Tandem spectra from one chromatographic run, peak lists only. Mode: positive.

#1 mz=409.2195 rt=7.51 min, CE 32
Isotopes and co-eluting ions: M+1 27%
409.215 = 100.0; 391.211 = 16.2; 264.156 = 7.0; 309.177 = 5.5;
84.080 = 5.1; 180.096 = 3.3; 163.074 = 3.2; 70.065 = 2.9;
129.892 = 2.8

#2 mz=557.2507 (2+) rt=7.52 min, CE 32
557.251 = 100.0; 538.352 = 19.5; 110.071 = 17.4; 548.752 = 17.0;
442.716 = 14.1; 86.096 = 12.8; 84.081 = 10.3; 539.355 = 9.9;
120.082 = 9.5; 129.103 = 8.2; 84.044 = 6.9; 443.220 = 4.8;
549.231 = 4.4; 548.246 = 4.4; 500.231 = 4.2; 136.076 = 4.1;
506.729 = 3.8; 252.061 = 3.3

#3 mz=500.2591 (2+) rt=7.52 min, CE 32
212.139 = 100.0; 72.081 = 89.6; 760.385 = 76.5; 240.134 = 54.4;
661.315 = 40.3; 532.273 = 32.9; 113.071 = 31.3; 761.386 = 22.2;
201.124 = 16.7; 70.065 = 15.5; 114.055 = 15.3; 195.114 = 15.3;
88.040 = 13.0; 251.138 = 12.7; 229.118 = 12.6; 241.131 = 11.7;
470.227 = 11.0; 152.071 = 10.6

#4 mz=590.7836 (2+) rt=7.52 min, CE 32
568.789 = 100.0; 212.140 = 57.3; 569.289 = 49.7; 110.071 = 47.3;
156.077 = 37.5; 897.447 = 33.5; 240.134 = 32.7; 86.097 = 23.5;
798.375 = 23.4; 129.102 = 17.8; 113.071 = 15.7; 590.786 = 13.5;
669.331 = 12.1; 898.450 = 11.5; 136.076 = 10.8; 120.081 = 10.3;
84.045 = 9.9; 84.081 = 9.0

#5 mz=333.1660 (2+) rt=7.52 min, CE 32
201.124 = 100.0; 156.077 = 91.3; 437.214 = 59.0; 110.071 = 49.4;
86.097 = 34.1; 315.196 = 30.0; 297.186 = 20.7; 280.646 = 17.1;
88.039 = 16.0; 183.115 = 15.2; 169.101 = 12.4; 259.170 = 10.2;
141.102 = 10.0; 315.646 = 10.0; 131.085 = 9.8; 438.211 = 9.5;
141.067 = 9.0; 202.126 = 8.9

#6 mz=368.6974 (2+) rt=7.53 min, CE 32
350.201 = 100.0; 315.197 = 26.1; 333.205 = 24.9; 297.186 = 21.5;
175.117 = 16.8; 279.175 = 13.0; 81.069 = 11.3; 228.599 = 10.3;
187.112 = 10.3; 169.100 = 10.3; 368.698 = 10.1; 145.102 = 9.5;
95.086 = 9.3; 107.084 = 9.3; 131.086 = 9.2; 351.211 = 9.1;
282.071 = 8.4; 235.146 = 8.3

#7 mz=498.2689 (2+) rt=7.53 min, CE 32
72.081 = 100.0; 86.097 = 67.7; 129.103 = 54.4; 110.071 = 52.4;
724.406 = 49.7; 84.081 = 46.6; 201.123 = 46.5; 596.354 = 37.3;
84.045 = 34.1; 226.119 = 29.2; 480.308 = 25.8; 88.039 = 24.5;
147.113 = 23.7; 186.124 = 20.8; 631.868 = 20.2; 707.377 = 18.8;
632.379 = 17.8; 101.072 = 16.8

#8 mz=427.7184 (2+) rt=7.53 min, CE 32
110.072 = 100.0; 409.170 = 69.6; 852.592 = 52.6; 302.824 = 43.2;
89.421 = 39.5; 157.777 = 37.7; 208.884 = 36.8

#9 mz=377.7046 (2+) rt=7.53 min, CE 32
347.179 = 100.0; 355.693 = 38.6; 377.702 = 35.4; 88.040 = 27.3;
86.097 = 19.5; 306.206 = 17.2; 419.685 = 13.8; 295.394 = 12.9;
84.081 = 12.6; 87.055 = 12.6; 346.685 = 11.6; 337.419 = 11.2;
70.422 = 11.0

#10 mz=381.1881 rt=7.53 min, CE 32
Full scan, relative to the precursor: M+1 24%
381.192 = 100.0; 363.140 = 3.5; 345.120 = 2.6; 319.105 = 2.3;
301.093 = 1.5; 302.782 = 1.4; 72.929 = 1.4; 216.938 = 1.2

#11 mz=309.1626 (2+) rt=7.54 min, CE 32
273.184 = 100.0; 291.197 = 87.8; 255.175 = 32.2; 111.081 = 29.5;
131.086 = 26.8; 233.153 = 26.5; 145.102 = 25.5; 133.101 = 24.7;
69.070 = 24.2; 85.065 = 23.5; 237.166 = 22.1; 107.086 = 21.7;
227.180 = 21.7; 171.116 = 21.3; 161.097 = 19.9; 245.191 = 19.6;
160.056 = 19.1; 119.086 = 17.7

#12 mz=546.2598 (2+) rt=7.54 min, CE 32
120.081 = 100.0; 110.071 = 45.8; 399.199 = 44.9; 86.096 = 43.3;
84.045 = 29.0; 825.387 = 27.4; 267.133 = 27.3; 186.124 = 23.6;
712.354 = 18.6; 615.252 = 18.6; 413.195 = 17.1; 87.055 = 15.4;
136.076 = 15.1; 399.703 = 13.3; 120.065 = 13.2; 826.380 = 11.1;
84.081 = 11.0; 129.103 = 10.8

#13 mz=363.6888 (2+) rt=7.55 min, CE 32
195.088 = 100.0; 110.072 = 76.7; 136.076 = 74.6; 376.162 = 70.7;
336.673 = 50.8; 167.092 = 39.1; 345.677 = 37.8; 178.061 = 35.8;
297.186 = 28.3; 182.081 = 21.9; 165.054 = 19.7; 122.072 = 18.2;
341.119 = 17.8; 337.176 = 14.3; 95.086 = 13.9; 116.071 = 13.2;
150.067 = 12.5; 55.055 = 11.6

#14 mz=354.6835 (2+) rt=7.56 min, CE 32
195.087 = 100.0; 110.072 = 93.2; 136.076 = 70.2; 376.161 = 56.7;
167.093 = 39.2; 336.671 = 33.7; 178.062 = 32.2; 156.077 = 28.8;
227.140 = 28.5; 182.082 = 25.4; 345.679 = 24.1; 165.055 = 19.6;
297.182 = 19.4; 122.071 = 18.3; 337.171 = 16.1; 107.086 = 15.9;
319.138 = 14.0; 91.054 = 13.4

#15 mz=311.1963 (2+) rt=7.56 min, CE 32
311.200 = 100.0; 288.195 = 93.6; 296.917 = 46.3; 256.187 = 46.2;
279.188 = 43.3; 265.190 = 38.6; 288.698 = 37.5; 287.687 = 29.4;
302.190 = 29.3; 110.071 = 28.2; 202.872 = 20.6; 225.043 = 18.2;
96.937 = 18.1; 278.685 = 15.9; 208.887 = 15.8; 206.867 = 15.8;
176.985 = 15.6; 95.086 = 15.2

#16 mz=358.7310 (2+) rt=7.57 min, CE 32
187.145 = 100.0; 86.097 = 45.9; 129.103 = 30.3; 215.141 = 29.5;
147.114 = 29.2; 110.072 = 29.2; 74.060 = 23.2; 484.324 = 22.5;
502.322 = 21.4; 243.132 = 16.8; 88.631 = 11.1

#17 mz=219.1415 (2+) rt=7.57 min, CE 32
153.084 = 100.0; 210.136 = 75.3; 205.012 = 74.0; 132.079 = 64.9;
201.131 = 53.5; 147.084 = 40.7; 219.140 = 33.2; 187.001 = 23.0;
159.084 = 21.8; 210.638 = 16.5; 153.586 = 13.3; 201.046 = 11.5;
160.092 = 11.2; 114.103 = 11.1; 126.079 = 10.5; 166.091 = 10.4;
190.996 = 9.9; 173.100 = 9.3

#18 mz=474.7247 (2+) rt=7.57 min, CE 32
144.066 = 100.0; 189.087 = 94.3; 732.366 = 76.8; 603.325 = 61.1;
188.071 = 61.0; 217.082 = 41.0; 205.098 = 34.5; 126.056 = 32.0;
199.071 = 31.7; 84.045 = 28.5; 102.055 = 27.1; 465.720 = 24.3;
88.039 = 22.8; 84.081 = 20.3; 733.373 = 20.3; 159.092 = 19.9;
70.065 = 17.6; 74.060 = 16.8

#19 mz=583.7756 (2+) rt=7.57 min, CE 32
561.780 = 100.0; 562.283 = 50.4; 212.139 = 48.3; 156.077 = 36.2;
110.071 = 35.7; 240.134 = 25.9; 883.426 = 25.2; 784.361 = 21.1;
669.331 = 20.5; 113.071 = 17.0; 532.270 = 15.9; 187.107 = 10.0;
884.433 = 9.2; 195.114 = 8.5; 553.267 = 8.5; 531.747 = 7.4;
239.153 = 7.2; 114.055 = 6.3

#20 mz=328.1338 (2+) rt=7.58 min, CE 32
328.134 = 100.0; 86.096 = 56.1; 84.044 = 12.3; 542.182 = 12.2;
383.087 = 6.3; 319.621 = 5.9; 282.043 = 5.2; 319.130 = 4.9;
524.165 = 4.3; 411.083 = 4.3; 271.592 = 4.2; 132.102 = 3.6;
300.048 = 3.5; 543.182 = 3.4; 210.054 = 3.0; 102.055 = 2.9;
429.092 = 2.8; 525.158 = 2.7

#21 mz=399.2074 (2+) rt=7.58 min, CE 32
110.071 = 100.0; 249.099 = 68.8; 430.174 = 60.3; 221.103 = 55.4;
201.126 = 54.4; 86.096 = 53.9; 84.080 = 45.9; 84.045 = 40.5;
372.190 = 35.6; 381.690 = 33.2; 156.077 = 29.8; 302.786 = 29.7;
381.193 = 28.5; 197.420 = 27.8; 63.641 = 27.6; 88.039 = 26.2;
107.086 = 24.9; 146.012 = 24.7

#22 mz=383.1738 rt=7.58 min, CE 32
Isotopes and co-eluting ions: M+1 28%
365.164 = 100.0; 321.141 = 37.6; 302.783 = 32.1; 347.150 = 26.7;
303.125 = 21.3; 329.140 = 21.1; 266.160 = 18.7; 53.051 = 16.0

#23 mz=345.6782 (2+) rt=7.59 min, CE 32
110.071 = 100.0; 136.077 = 82.2; 80.325 = 69.4; 195.088 = 68.8;
80.816 = 61.2; 126.356 = 58.3; 64.413 = 56.4; 73.902 = 52.4;
167.094 = 51.2; 193.973 = 48.9; 65.961 = 48.2

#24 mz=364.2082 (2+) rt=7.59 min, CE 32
116.071 = 100.0; 195.087 = 93.0; 110.072 = 90.9; 484.325 = 74.0;
133.061 = 67.2; 136.076 = 59.8; 167.092 = 44.8; 376.165 = 44.2;
86.096 = 37.4; 178.065 = 34.3; 70.065 = 28.0; 216.423 = 27.1;
595.358 = 26.8; 70.029 = 26.6; 218.873 = 26.3; 152.729 = 26.2;
297.189 = 25.9; 355.121 = 25.3

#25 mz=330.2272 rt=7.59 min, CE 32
330.230 = 100.0; 85.029 = 81.4; 151.113 = 24.6; 86.097 = 21.3;
98.985 = 11.2

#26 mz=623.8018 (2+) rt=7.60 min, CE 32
136.076 = 100.0; 86.097 = 92.4; 120.081 = 74.1; 110.072 = 73.4;
129.102 = 54.6; 101.071 = 29.2; 292.128 = 20.6; 102.055 = 18.0;
231.097 = 17.9; 235.148 = 16.2; 203.103 = 15.3; 182.082 = 15.0;
908.488 = 14.3; 320.123 = 14.3; 620.919 = 13.8; 293.113 = 13.7;
686.373 = 12.0; 147.076 = 11.8

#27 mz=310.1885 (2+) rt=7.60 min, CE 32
310.191 = 100.0; 287.186 = 73.2; 278.181 = 35.8; 255.178 = 33.6;
287.688 = 25.8; 110.072 = 23.1; 278.679 = 20.4; 301.181 = 18.1;
264.184 = 15.4; 255.676 = 11.9; 264.685 = 6.7; 69.070 = 6.5;
301.686 = 6.1; 246.173 = 5.6; 109.064 = 5.2; 156.079 = 4.1;
332.225 = 4.1; 269.174 = 3.6

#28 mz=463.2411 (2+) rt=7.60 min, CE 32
70.065 = 100.0; 203.103 = 99.2; 86.096 = 46.7; 610.293 = 36.1;
472.286 = 31.1; 244.092 = 30.8; 355.124 = 29.1; 723.368 = 28.0;
84.081 = 26.0; 110.072 = 25.8; 84.045 = 25.5; 571.345 = 23.5;
120.081 = 21.3; 221.164 = 21.1; 445.307 = 20.5; 129.103 = 20.0;
227.067 = 15.0; 271.991 = 12.8

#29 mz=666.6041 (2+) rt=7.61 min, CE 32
129.102 = 100.0; 136.076 = 67.7; 389.210 = 35.8; 226.121 = 33.3;
520.254 = 32.1; 649.295 = 28.9; 278.114 = 19.3; 208.108 = 19.1;
406.209 = 18.8; 110.072 = 18.3; 243.148 = 18.3; 209.092 = 15.1;
503.237 = 14.7; 233.093 = 13.8; 261.124 = 11.7; 779.723 = 11.2;
191.081 = 9.8; 147.077 = 9.5

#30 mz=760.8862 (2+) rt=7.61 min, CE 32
110.072 = 100.0; 904.769 = 23.1; 120.081 = 20.4; 129.102 = 19.4;
136.075 = 14.3; 942.472 = 10.6; 754.356 = 7.7; 904.428 = 7.6;
111.073 = 7.0; 395.201 = 6.9; 367.207 = 6.6; 905.119 = 6.3;
646.576 = 6.2; 754.019 = 5.9; 245.078 = 5.2; 209.096 = 5.1;
266.125 = 4.6; 227.067 = 4.6

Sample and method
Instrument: Thermo Q Exactive HF-X Orbitrap
Run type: pooled QC
Sample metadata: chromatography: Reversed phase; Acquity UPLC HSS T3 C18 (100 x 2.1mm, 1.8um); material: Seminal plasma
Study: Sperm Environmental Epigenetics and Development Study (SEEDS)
